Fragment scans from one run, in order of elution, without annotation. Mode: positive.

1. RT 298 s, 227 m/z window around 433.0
210.149:999 55.055:798 59.061:694 395.215:656 228.160:462 100.116:374 337.212:367 227.176:303 355.223:197 396.219:139

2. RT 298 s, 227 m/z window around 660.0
59.061:999 249.158:915 100.116:854 182.154:581 164.921:522 237.079:473 111.044:413 373.234:393 91.063:367 599.402:346

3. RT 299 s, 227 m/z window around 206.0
100.116:999 55.055:214 59.061:206 83.093:86 95.054:85 55.018:76 53.039:67 101.118:65 65.039:62 82.073:59

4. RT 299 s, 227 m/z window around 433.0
210.149:999 395.215:710 55.055:700 59.061:492 228.160:453 337.212:361 100.116:253 355.223:202 227.176:188 396.219:162

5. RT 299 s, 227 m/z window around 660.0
100.116:999 373.234:840 249.158:823 59.061:744 182.154:639 164.921:502 111.044:472 237.079:336 91.063:332 227.176:322

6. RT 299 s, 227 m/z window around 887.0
164.921:999 112.896:467 91.063:427 180.895:406 152.057:352 142.939:350 156.066:298 85.035:272 167.056:262 97.032:234

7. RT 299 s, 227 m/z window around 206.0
100.116:999 55.055:202 59.061:186 83.093:77 101.118:75 95.054:74 55.018:73 53.039:62 98.979:58 95.065:56

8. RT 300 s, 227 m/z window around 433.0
210.149:999 395.215:735 55.055:637 228.160:448 337.212:377 59.061:341 355.223:205 100.116:194 396.219:158 227.176:148

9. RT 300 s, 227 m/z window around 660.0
373.234:999 100.116:699 249.158:596 59.061:561 182.154:472 164.921:303 111.044:276 599.402:266 136.062:259 91.063:256

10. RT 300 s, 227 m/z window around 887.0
164.921:999 112.896:460 180.895:421 91.063:374 142.939:373 145.050:279 167.056:275 73.047:246 85.035:242 152.057:238

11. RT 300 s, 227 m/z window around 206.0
100.116:999 55.055:197 59.061:181 83.093:88 101.118:69 95.054:64 55.018:60 53.039:55 65.039:52 81.052:52

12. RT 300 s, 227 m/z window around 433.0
210.149:999 395.215:751 55.055:618 228.160:457 337.212:355 59.061:304 355.223:218 100.116:168 396.219:155 227.176:134

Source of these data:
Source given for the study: Air samples (PM2.5)
Acquired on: Q Exactive HF-X
Preparation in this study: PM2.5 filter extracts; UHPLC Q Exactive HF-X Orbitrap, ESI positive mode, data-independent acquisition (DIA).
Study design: Nontarget LC-HRMS analysis of polar organic compounds in PM2.5 air samples collected in the Maldives. The run set includes field samples, blanks, a diluted standard reference material series and batch samples.
Method: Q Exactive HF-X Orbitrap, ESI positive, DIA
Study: MCOH LC-Orbitrap HRMS ESI+ POC Dataset
Keywords: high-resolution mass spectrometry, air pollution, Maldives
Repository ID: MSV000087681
